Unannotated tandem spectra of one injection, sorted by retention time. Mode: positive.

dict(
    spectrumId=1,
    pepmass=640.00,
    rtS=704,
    ms2={81.071: 356, 83.086: 129, 85.029: 111, 85.102: 151, 86.097: 269, 89.060: 28, 91.055: 464, 92.058: 51, 93.071: 70, 95.086: 327, 96.089: 30, 97.102: 82, 104.107: 29, 105.070: 27, 107.086: 27, 109.102: 107, 111.117: 30, 118.123: 63, 119.086: 173, 123.117: 24, 149.023: 30, 184.074: 999, 185.078: 57, 341.305: 41}
)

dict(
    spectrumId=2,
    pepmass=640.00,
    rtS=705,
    ms2={81.071: 370, 83.086: 143, 85.029: 118, 85.102: 173, 86.097: 232, 89.061: 30, 91.055: 532, 92.058: 40, 93.071: 61, 95.050: 27, 95.086: 375, 96.089: 30, 97.102: 94, 98.985: 25, 104.108: 31, 105.071: 27, 107.086: 26, 109.102: 128, 111.117: 23, 117.071: 26, 118.123: 64, 119.086: 237, 121.102: 23, 123.117: 35, 149.023: 42, 184.074: 999, 185.077: 54, 341.306: 50}
)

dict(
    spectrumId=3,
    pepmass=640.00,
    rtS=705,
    ms2={81.071: 517, 82.074: 28, 83.086: 186, 85.029: 109, 85.102: 263, 86.097: 182, 89.061: 43, 91.055: 538, 92.058: 46, 93.070: 67, 95.086: 555, 96.089: 40, 97.102: 121, 98.985: 24, 104.108: 32, 107.086: 39, 109.102: 177, 111.117: 35, 117.070: 34, 118.123: 63, 119.086: 238, 121.102: 25, 123.117: 46, 125.000: 28, 149.024: 45, 184.074: 999, 185.078: 57, 341.306: 59}
)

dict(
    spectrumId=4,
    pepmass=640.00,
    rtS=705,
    ms2={81.071: 635, 82.074: 37, 83.086: 245, 85.029: 95, 85.102: 341, 86.097: 169, 89.060: 39, 91.055: 539, 92.058: 42, 93.070: 75, 95.086: 642, 96.089: 51, 97.102: 164, 104.108: 32, 105.070: 30, 107.086: 45, 109.102: 207, 111.117: 49, 117.070: 42, 118.123: 45, 119.086: 231, 123.117: 60, 149.024: 38, 184.074: 999, 185.077: 63, 267.268: 36, 341.305: 121, 381.298: 44}
)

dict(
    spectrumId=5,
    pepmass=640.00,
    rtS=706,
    ms2={81.071: 766, 82.074: 44, 83.086: 309, 85.029: 90, 85.066: 40, 85.102: 446, 86.097: 158, 89.061: 39, 91.055: 507, 92.058: 39, 93.071: 74, 95.086: 849, 96.089: 54, 97.102: 216, 107.086: 46, 109.102: 273, 111.118: 57, 117.071: 42, 118.123: 39, 119.086: 210, 123.117: 88, 149.024: 36, 184.074: 999, 185.078: 48, 267.269: 35, 341.305: 123, 342.307: 33, 381.298: 44}
)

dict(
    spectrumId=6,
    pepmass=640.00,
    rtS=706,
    ms2={81.071: 848, 82.074: 59, 83.086: 302, 85.029: 85, 85.102: 465, 86.097: 154, 89.061: 51, 91.055: 446, 92.058: 40, 93.071: 76, 95.086: 939, 96.089: 65, 97.102: 227, 104.108: 37, 105.071: 38, 107.086: 36, 109.102: 286, 111.118: 55, 117.070: 33, 119.086: 207, 123.117: 93, 149.024: 38, 184.074: 999, 185.077: 59, 267.268: 50, 341.306: 159, 342.309: 41, 381.299: 58}
)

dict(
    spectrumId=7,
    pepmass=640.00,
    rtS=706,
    ms2={81.071: 978, 82.074: 47, 83.086: 381, 84.090: 42, 85.029: 90, 85.066: 37, 85.102: 559, 86.097: 161, 86.105: 41, 91.055: 475, 92.058: 40, 93.071: 83, 95.086: 952, 96.089: 80, 97.102: 249, 107.086: 40, 109.102: 320, 111.117: 78, 119.086: 201, 121.102: 37, 123.117: 84, 149.024: 43, 184.074: 999, 185.077: 52, 267.269: 43, 341.306: 166, 342.308: 34, 381.298: 51}
)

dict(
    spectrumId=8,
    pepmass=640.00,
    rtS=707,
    ms2={81.071: 741, 82.074: 49, 83.086: 296, 85.029: 71, 85.102: 440, 86.097: 140, 86.105: 37, 89.061: 44, 91.055: 383, 92.058: 28, 93.071: 80, 95.086: 841, 96.089: 60, 97.102: 186, 107.086: 39, 109.102: 254, 111.117: 55, 117.070: 31, 118.123: 35, 119.086: 190, 123.117: 80, 149.024: 50, 184.074: 999, 185.078: 60, 267.268: 44, 341.305: 141, 342.309: 30, 381.298: 45}
)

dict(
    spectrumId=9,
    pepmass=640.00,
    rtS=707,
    ms2={81.071: 762, 82.074: 41, 83.086: 260, 85.029: 66, 85.102: 453, 86.097: 135, 89.061: 54, 91.055: 425, 93.070: 72, 95.050: 29, 95.086: 815, 96.089: 54, 97.102: 198, 104.108: 29, 105.071: 27, 107.086: 42, 109.102: 259, 111.117: 46, 117.070: 42, 118.123: 40, 119.086: 193, 123.117: 72, 149.024: 36, 184.074: 999, 185.077: 57, 267.268: 40, 341.305: 127, 342.308: 30}
)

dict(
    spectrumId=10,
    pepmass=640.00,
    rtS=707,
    ms2={81.071: 590, 82.074: 41, 83.086: 220, 85.029: 64, 85.102: 319, 86.097: 215, 89.061: 49, 91.055: 384, 92.058: 34, 93.071: 65, 95.050: 25, 95.086: 618, 96.090: 42, 97.102: 158, 105.070: 25, 107.086: 31, 109.102: 229, 111.117: 41, 117.070: 39, 118.123: 49, 119.086: 195, 123.117: 58, 149.024: 38, 184.074: 999, 185.077: 58, 267.269: 24, 341.305: 78, 355.070: 24}
)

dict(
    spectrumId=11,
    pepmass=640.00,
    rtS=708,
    ms2={81.071: 402, 82.074: 30, 83.086: 156, 85.029: 54, 85.102: 241, 86.097: 188, 89.060: 42, 91.055: 296, 92.058: 27, 93.071: 51, 95.086: 433, 96.089: 32, 97.102: 120, 104.108: 23, 107.086: 24, 109.102: 156, 111.117: 29, 117.070: 31, 118.123: 42, 119.086: 145, 123.117: 40, 149.024: 38, 184.074: 999, 185.078: 60, 267.269: 23, 341.305: 60, 355.070: 22}
)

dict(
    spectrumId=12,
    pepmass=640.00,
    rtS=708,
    ms2={81.071: 369, 82.074: 23, 83.086: 138, 85.029: 85, 85.102: 216, 86.097: 194, 89.060: 39, 91.055: 349, 92.058: 31, 93.071: 50, 95.050: 25, 95.086: 406, 96.090: 23, 97.102: 96, 104.107: 23, 107.086: 29, 109.102: 119, 111.117: 27, 117.070: 31, 118.123: 45, 119.086: 145, 123.118: 40, 149.024: 38, 184.074: 999, 185.077: 47, 267.269: 27, 341.305: 71, 355.069: 33}
)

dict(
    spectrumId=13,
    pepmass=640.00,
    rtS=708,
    ms2={81.071: 287, 83.086: 122, 85.029: 80, 85.102: 144, 86.097: 199, 89.061: 43, 91.055: 339, 92.058: 21, 93.071: 47, 95.050: 21, 95.086: 298, 96.089: 23, 97.102: 72, 98.985: 21, 104.107: 24, 107.086: 24, 109.102: 103, 117.070: 31, 118.123: 60, 119.086: 155, 123.117: 26, 125.000: 22, 149.024: 39, 184.074: 999, 185.077: 63, 341.306: 30, 355.070: 26}
)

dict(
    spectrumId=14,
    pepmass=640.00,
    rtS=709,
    ms2={81.071: 239, 83.086: 95, 85.029: 79, 85.102: 110, 86.097: 195, 89.061: 37, 91.055: 336, 92.058: 22, 93.070: 45, 95.086: 260, 96.089: 22, 97.102: 53, 104.107: 27, 107.086: 23, 109.102: 75, 117.071: 34, 118.123: 59, 119.086: 143, 121.102: 21, 123.117: 22, 149.024: 30, 184.074: 999, 185.077: 55, 341.306: 23}
)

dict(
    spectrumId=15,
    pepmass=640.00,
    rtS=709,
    ms2={81.071: 157, 83.086: 62, 85.029: 66, 85.102: 67, 86.097: 149, 89.060: 25, 91.055: 238, 93.071: 32, 95.086: 162, 97.102: 50, 104.108: 25, 107.086: 22, 109.102: 60, 117.070: 21, 118.123: 31, 119.086: 107, 149.024: 24, 184.074: 999, 185.077: 56, 341.305: 25}
)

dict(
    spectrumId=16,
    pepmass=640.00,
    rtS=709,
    ms2={81.071: 190, 83.086: 73, 85.029: 95, 85.102: 77, 86.097: 231, 89.061: 28, 91.055: 332, 92.058: 20, 93.071: 45, 95.086: 180, 97.102: 42, 104.108: 23, 105.070: 24, 107.086: 30, 109.102: 71, 118.123: 44, 119.086: 121, 121.102: 23, 135.118: 20, 149.024: 23, 184.074: 999, 185.078: 55}
)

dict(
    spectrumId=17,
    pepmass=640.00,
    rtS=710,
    ms2={81.071: 112, 83.086: 42, 85.029: 57, 85.102: 42, 86.097: 114, 91.055: 184, 93.071: 29, 95.086: 112, 97.102: 31, 104.107: 23, 109.102: 42, 118.123: 29, 119.086: 102, 184.074: 999, 185.077: 56}
)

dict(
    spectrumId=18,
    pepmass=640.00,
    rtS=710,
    ms2={81.071: 150, 83.086: 54, 85.029: 87, 85.102: 48, 86.097: 185, 89.060: 28, 91.055: 243, 92.058: 25, 93.070: 40, 95.086: 137, 97.102: 38, 104.108: 28, 107.086: 23, 109.102: 40, 118.123: 41, 119.086: 100, 184.073: 999, 185.077: 50}
)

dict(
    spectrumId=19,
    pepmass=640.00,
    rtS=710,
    ms2={81.071: 122, 83.086: 43, 85.029: 78, 85.102: 39, 86.097: 163, 89.060: 20, 91.055: 216, 93.070: 28, 95.086: 111, 97.102: 28, 104.107: 27, 109.102: 40, 117.070: 20, 118.123: 36, 119.086: 107, 125.000: 22, 149.024: 21, 184.074: 999, 185.077: 48}
)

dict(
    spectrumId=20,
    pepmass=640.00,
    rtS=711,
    ms2={81.071: 110, 83.086: 39, 85.029: 80, 85.102: 38, 86.097: 156, 89.060: 24, 91.055: 211, 93.071: 28, 95.086: 99, 97.102: 25, 104.107: 25, 109.102: 39, 118.123: 38, 119.086: 99, 149.023: 26, 184.074: 999, 185.077: 66}
)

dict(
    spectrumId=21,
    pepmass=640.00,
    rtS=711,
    ms2={81.071: 102, 83.086: 38, 85.029: 79, 85.102: 32, 86.097: 148, 89.060: 22, 91.055: 210, 93.071: 25, 95.086: 86, 97.102: 25, 104.107: 24, 109.102: 32, 118.123: 37, 119.086: 100, 149.023: 21, 184.074: 999, 185.077: 60}
)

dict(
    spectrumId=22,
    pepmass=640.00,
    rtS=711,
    ms2={81.071: 111, 83.086: 49, 85.029: 77, 85.102: 36, 86.097: 148, 89.061: 26, 91.055: 236, 93.071: 31, 95.086: 101, 97.102: 31, 104.108: 27, 109.102: 38, 118.123: 42, 119.086: 100, 125.000: 22, 149.023: 24, 184.074: 999, 185.077: 60}
)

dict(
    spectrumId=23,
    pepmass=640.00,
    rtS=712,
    ms2={81.071: 101, 83.086: 45, 85.029: 77, 85.102: 32, 86.097: 155, 91.055: 257, 93.070: 36, 95.086: 92, 97.102: 28, 109.102: 37, 118.123: 49, 119.086: 111, 149.023: 29, 184.073: 999, 185.077: 52}
)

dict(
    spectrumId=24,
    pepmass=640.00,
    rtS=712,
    ms2={81.071: 123, 83.086: 41, 85.029: 71, 85.102: 39, 86.097: 173, 89.061: 23, 91.055: 271, 92.058: 23, 93.070: 32, 95.050: 21, 95.086: 116, 97.102: 26, 104.108: 23, 109.102: 41, 118.123: 54, 119.086: 127, 149.024: 39, 184.073: 999, 185.077: 49}
)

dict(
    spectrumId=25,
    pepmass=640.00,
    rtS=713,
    ms2={81.071: 86, 83.086: 31, 85.029: 51, 85.102: 26, 86.097: 114, 89.060: 22, 91.055: 199, 93.070: 27, 95.086: 84, 97.102: 21, 104.107: 24, 109.102: 30, 118.123: 39, 119.086: 100, 125.000: 20, 149.024: 25, 184.074: 999, 185.077: 53}
)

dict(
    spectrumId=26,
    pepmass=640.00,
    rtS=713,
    ms2={81.071: 145, 83.086: 60, 85.029: 73, 85.102: 57, 86.097: 178, 89.060: 25, 91.055: 260, 93.070: 32, 95.086: 101, 97.102: 37, 104.107: 21, 107.086: 24, 109.102: 36, 118.123: 47, 119.086: 119, 125.000: 32, 149.023: 32, 184.074: 999, 185.076: 49}
)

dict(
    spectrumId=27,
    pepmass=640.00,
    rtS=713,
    ms2={81.071: 73, 83.086: 30, 85.029: 43, 85.102: 26, 86.097: 109, 91.055: 177, 93.071: 26, 95.086: 69, 104.107: 24, 109.102: 32, 118.123: 31, 119.086: 92, 149.024: 29, 184.074: 999, 185.077: 54}
)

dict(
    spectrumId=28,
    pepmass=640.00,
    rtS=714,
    ms2={81.071: 90, 83.086: 47, 85.029: 48, 85.102: 36, 86.097: 153, 89.060: 29, 91.055: 238, 93.070: 26, 95.086: 92, 97.102: 24, 104.108: 25, 109.102: 40, 118.123: 31, 119.086: 88, 125.001: 23, 149.024: 27, 184.074: 999, 185.077: 51}
)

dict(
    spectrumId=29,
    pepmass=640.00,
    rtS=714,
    ms2={81.071: 69, 83.086: 29, 85.029: 30, 85.102: 22, 86.097: 102, 91.055: 160, 93.070: 20, 95.086: 65, 104.108: 20, 109.102: 26, 118.123: 21, 119.086: 86, 125.000: 21, 149.024: 30, 184.074: 999, 185.077: 56}
)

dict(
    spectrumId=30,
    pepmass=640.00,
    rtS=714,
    ms2={81.071: 95, 83.086: 43, 85.029: 42, 85.102: 35, 86.097: 129, 91.055: 213, 93.071: 30, 95.086: 76, 97.102: 20, 109.102: 29, 118.123: 22, 119.086: 102, 125.000: 20, 149.023: 36, 184.074: 999, 185.078: 51}
)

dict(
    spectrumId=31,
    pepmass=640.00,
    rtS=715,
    ms2={81.071: 90, 83.086: 26, 85.029: 27, 85.102: 21, 86.097: 107, 91.055: 170, 93.070: 33, 95.086: 73, 104.108: 21, 109.102: 27, 118.123: 24, 119.086: 74, 125.000: 24, 149.024: 43, 184.074: 999, 185.077: 57}
)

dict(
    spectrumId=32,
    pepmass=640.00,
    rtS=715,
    ms2={81.071: 129, 83.086: 37, 85.029: 31, 85.102: 26, 86.097: 114, 91.055: 234, 93.070: 50, 95.086: 101, 97.102: 22, 104.107: 22, 105.070: 31, 107.086: 21, 109.102: 30, 117.070: 21, 118.123: 21, 119.086: 92, 125.000: 22, 149.023: 63, 184.074: 999, 185.077: 53}
)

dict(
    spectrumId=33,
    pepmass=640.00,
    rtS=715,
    ms2={81.071: 138, 83.086: 34, 85.029: 29, 85.102: 25, 86.097: 81, 91.055: 210, 93.070: 54, 95.086: 100, 97.102: 23, 105.070: 41, 107.086: 30, 109.102: 37, 117.070: 24, 118.123: 21, 119.086: 97, 125.000: 25, 149.024: 93, 184.074: 999, 185.077: 55}
)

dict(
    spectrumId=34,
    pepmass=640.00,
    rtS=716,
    ms2={81.071: 230, 83.086: 54, 85.029: 39, 85.102: 28, 86.097: 101, 89.061: 25, 91.055: 293, 93.071: 65, 95.050: 30, 95.086: 133, 97.102: 22, 101.060: 22, 104.108: 20, 105.071: 58, 107.086: 37, 109.102: 51, 117.070: 38, 118.123: 21, 119.086: 110, 121.102: 28, 125.000: 25, 131.086: 27, 149.024: 185, 184.074: 999, 185.077: 56, 264.269: 24, 617.512: 26}
)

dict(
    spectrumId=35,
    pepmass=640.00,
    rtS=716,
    ms2={81.071: 164, 83.086: 36, 85.029: 24, 85.102: 28, 86.097: 78, 89.060: 20, 91.055: 205, 93.070: 65, 95.050: 23, 95.086: 116, 97.102: 24, 101.060: 23, 104.108: 21, 105.070: 46, 107.086: 29, 109.102: 42, 117.070: 24, 118.123: 27, 119.086: 97, 121.029: 22, 121.102: 23, 125.000: 20, 149.024: 341, 150.027: 29, 184.074: 999, 185.077: 56, 264.268: 21, 617.515: 23}
)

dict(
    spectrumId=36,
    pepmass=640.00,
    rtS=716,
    ms2={81.071: 261, 83.086: 56, 85.029: 40, 85.102: 39, 86.097: 117, 91.055: 287, 93.071: 69, 95.050: 31, 95.086: 188, 97.102: 35, 98.985: 31, 101.061: 50, 104.107: 28, 105.071: 59, 107.086: 42, 109.102: 55, 111.045: 48, 118.123: 37, 119.086: 109, 121.029: 38, 121.102: 32, 125.000: 28, 149.024: 733, 150.027: 58, 167.035: 26, 184.074: 999, 185.078: 57, 601.521: 34}
)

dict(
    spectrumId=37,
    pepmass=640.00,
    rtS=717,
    ms2={81.071: 136, 83.086: 41, 85.102: 23, 86.097: 79, 91.055: 166, 93.071: 49, 95.086: 121, 97.102: 27, 101.060: 98, 105.071: 33, 107.086: 27, 109.102: 46, 111.045: 74, 118.123: 29, 119.086: 87, 121.029: 42, 121.102: 28, 129.055: 44, 149.024: 999, 150.027: 90, 167.034: 37, 184.074: 938, 185.077: 52, 339.290: 28, 355.070: 30, 601.520: 71, 602.524: 32, 625.519: 41}
)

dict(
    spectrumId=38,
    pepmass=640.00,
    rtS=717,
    ms2={81.071: 141, 83.050: 50, 83.086: 44, 85.102: 31, 86.097: 71, 91.055: 155, 93.070: 46, 95.086: 108, 101.060: 222, 105.070: 27, 109.102: 50, 111.045: 155, 119.086: 71, 121.029: 38, 129.055: 90, 147.065: 36, 149.024: 999, 150.027: 86, 167.034: 35, 184.074: 613, 185.078: 39, 355.069: 28, 601.519: 83, 602.523: 37, 625.520: 45}
)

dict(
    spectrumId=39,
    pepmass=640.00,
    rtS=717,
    ms2={81.071: 95, 83.050: 70, 83.086: 30, 85.102: 23, 86.097: 59, 91.055: 108, 93.071: 34, 95.086: 86, 97.102: 27, 101.060: 385, 109.102: 37, 111.045: 286, 119.086: 65, 121.029: 38, 129.055: 201, 147.065: 59, 149.024: 999, 150.027: 84, 167.034: 39, 184.074: 836, 185.077: 44, 341.305: 36, 355.070: 26, 577.519: 23, 601.519: 99, 602.524: 42, 625.520: 76, 626.523: 31}
)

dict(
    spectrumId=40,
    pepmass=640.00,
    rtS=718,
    ms2={81.071: 133, 83.050: 195, 83.086: 64, 85.102: 32, 86.097: 82, 91.055: 174, 93.071: 22, 95.086: 111, 97.102: 45, 101.060: 929, 102.064: 36, 109.101: 34, 111.045: 623, 112.048: 45, 119.086: 93, 121.029: 60, 129.055: 405, 147.065: 148, 149.024: 999, 150.027: 93, 184.074: 845, 185.078: 45, 341.304: 50, 577.519: 23, 601.519: 90, 602.528: 29, 625.519: 99, 626.522: 46}
)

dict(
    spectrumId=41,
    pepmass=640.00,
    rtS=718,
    ms2={81.071: 81, 83.050: 179, 83.086: 38, 86.097: 70, 91.055: 133, 93.070: 31, 95.086: 84, 97.102: 26, 101.060: 999, 102.064: 53, 109.102: 41, 111.045: 715, 112.048: 42, 119.086: 67, 129.055: 476, 130.058: 29, 147.065: 153, 149.024: 645, 150.027: 60, 184.074: 838, 185.077: 48, 259.190: 28, 341.305: 53, 577.520: 39, 601.519: 60, 602.522: 27, 625.520: 91, 626.521: 38}
)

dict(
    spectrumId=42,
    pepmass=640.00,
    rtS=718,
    ms2={81.071: 106, 83.050: 235, 83.086: 43, 86.097: 58, 91.055: 126, 93.071: 34, 95.086: 89, 97.102: 33, 101.060: 999, 102.064: 54, 111.045: 649, 112.048: 49, 119.086: 71, 129.055: 399, 147.065: 138, 149.024: 330, 184.074: 618, 341.305: 32, 577.517: 20, 601.518: 34, 625.516: 59, 626.522: 20}
)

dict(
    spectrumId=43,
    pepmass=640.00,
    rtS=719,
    ms2={81.071: 109, 83.050: 190, 83.086: 52, 85.102: 32, 86.097: 77, 91.055: 139, 93.071: 31, 95.086: 93, 97.102: 32, 101.060: 999, 102.064: 53, 109.102: 49, 111.045: 721, 112.048: 52, 119.086: 70, 129.055: 461, 130.058: 30, 147.065: 142, 149.024: 294, 150.027: 26, 184.074: 922, 185.077: 47, 341.306: 40, 577.521: 87, 578.523: 45, 601.520: 46, 625.520: 65, 626.524: 32}
)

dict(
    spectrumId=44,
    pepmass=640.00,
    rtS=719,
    ms2={81.071: 156, 83.050: 162, 83.086: 74, 85.102: 42, 86.097: 91, 91.055: 141, 93.071: 45, 95.086: 128, 97.102: 38, 101.060: 732, 102.064: 38, 109.102: 64, 111.045: 500, 112.048: 33, 119.086: 72, 129.055: 298, 147.066: 96, 149.024: 184, 184.074: 999, 185.077: 61, 341.306: 31, 577.519: 101, 578.524: 46, 603.536: 55, 625.518: 24, 627.536: 32}
)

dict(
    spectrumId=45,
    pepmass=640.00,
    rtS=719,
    ms2={81.071: 129, 83.050: 76, 83.086: 61, 85.102: 39, 86.097: 84, 91.055: 123, 93.070: 37, 95.086: 131, 97.102: 37, 101.060: 367, 105.070: 28, 109.102: 54, 111.044: 252, 119.086: 69, 121.102: 26, 125.000: 24, 129.055: 162, 147.065: 49, 149.023: 119, 184.074: 999, 185.077: 52, 341.305: 28, 577.519: 107, 578.524: 40, 603.536: 85, 604.539: 34, 627.534: 49, 628.538: 26}
)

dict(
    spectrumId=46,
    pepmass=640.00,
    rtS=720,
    ms2={81.071: 147, 83.050: 53, 83.086: 82, 85.102: 39, 86.097: 92, 91.055: 125, 93.070: 38, 95.086: 148, 97.102: 46, 101.060: 181, 105.070: 36, 109.102: 61, 111.044: 123, 119.086: 54, 121.102: 30, 123.117: 23, 125.000: 27, 129.055: 63, 149.023: 83, 184.074: 999, 185.077: 61, 341.306: 43, 577.519: 73, 578.523: 28, 603.534: 92, 604.537: 28, 627.537: 71, 628.540: 29}
)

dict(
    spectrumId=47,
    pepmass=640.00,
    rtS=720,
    ms2={81.071: 126, 83.050: 21, 83.086: 69, 85.102: 36, 86.097: 76, 91.055: 117, 93.070: 43, 95.086: 123, 97.102: 48, 98.985: 20, 101.060: 69, 105.070: 31, 107.086: 28, 109.102: 48, 111.044: 50, 119.086: 59, 121.102: 23, 129.055: 27, 135.117: 22, 149.023: 74, 184.074: 999, 185.077: 55, 341.305: 45, 577.519: 34, 603.535: 81, 604.539: 34, 627.535: 101, 628.538: 33}
)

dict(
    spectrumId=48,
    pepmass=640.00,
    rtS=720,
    ms2={81.071: 157, 83.086: 101, 85.102: 49, 86.097: 91, 91.055: 115, 93.071: 49, 95.086: 125, 97.102: 56, 101.060: 46, 104.108: 23, 105.070: 27, 107.086: 26, 109.102: 52, 111.045: 31, 119.086: 60, 121.102: 24, 125.000: 21, 149.024: 82, 184.074: 999, 185.077: 48, 341.306: 42, 603.537: 45, 604.537: 27, 627.536: 66, 628.538: 39}
)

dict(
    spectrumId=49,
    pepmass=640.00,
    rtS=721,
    ms2={81.071: 151, 83.086: 102, 85.102: 44, 86.097: 87, 91.055: 107, 93.071: 49, 95.086: 135, 97.065: 25, 97.102: 67, 101.060: 35, 104.108: 21, 107.086: 36, 109.102: 57, 119.086: 53, 121.102: 30, 123.117: 21, 125.000: 24, 135.117: 23, 149.024: 51, 184.074: 999, 185.077: 57, 341.305: 39, 603.536: 41, 627.535: 70, 628.539: 30}
)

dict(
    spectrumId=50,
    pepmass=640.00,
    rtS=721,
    ms2={81.071: 162, 83.050: 22, 83.086: 115, 85.102: 37, 86.097: 99, 91.055: 118, 93.071: 67, 95.086: 148, 97.066: 21, 97.102: 69, 101.060: 28, 105.071: 20, 107.086: 39, 109.102: 55, 119.086: 56, 121.102: 35, 135.117: 20, 149.024: 57, 184.074: 999, 185.077: 57, 341.306: 25, 603.536: 25, 627.536: 50, 628.542: 21}
)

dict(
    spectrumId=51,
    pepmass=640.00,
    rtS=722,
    ms2={81.071: 156, 83.086: 106, 85.102: 37, 86.097: 105, 91.055: 116, 93.070: 61, 95.086: 138, 97.065: 26, 97.102: 67, 101.060: 27, 104.108: 22, 105.070: 22, 107.086: 40, 109.102: 52, 119.086: 60, 121.102: 29, 123.117: 21, 125.000: 21, 149.024: 65, 184.073: 999, 185.077: 57, 603.536: 29, 627.534: 36}
)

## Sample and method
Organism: Ovis aries
Acquired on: SYNAPT G2 HDMS (Waters)
Treatment: nandrolone weekly until sacrifice (22 weeks)
Material: infraspinatus muscle
Method: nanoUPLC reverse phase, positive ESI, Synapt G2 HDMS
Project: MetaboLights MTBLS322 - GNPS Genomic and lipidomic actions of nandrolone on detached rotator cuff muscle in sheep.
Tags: Ovis aries
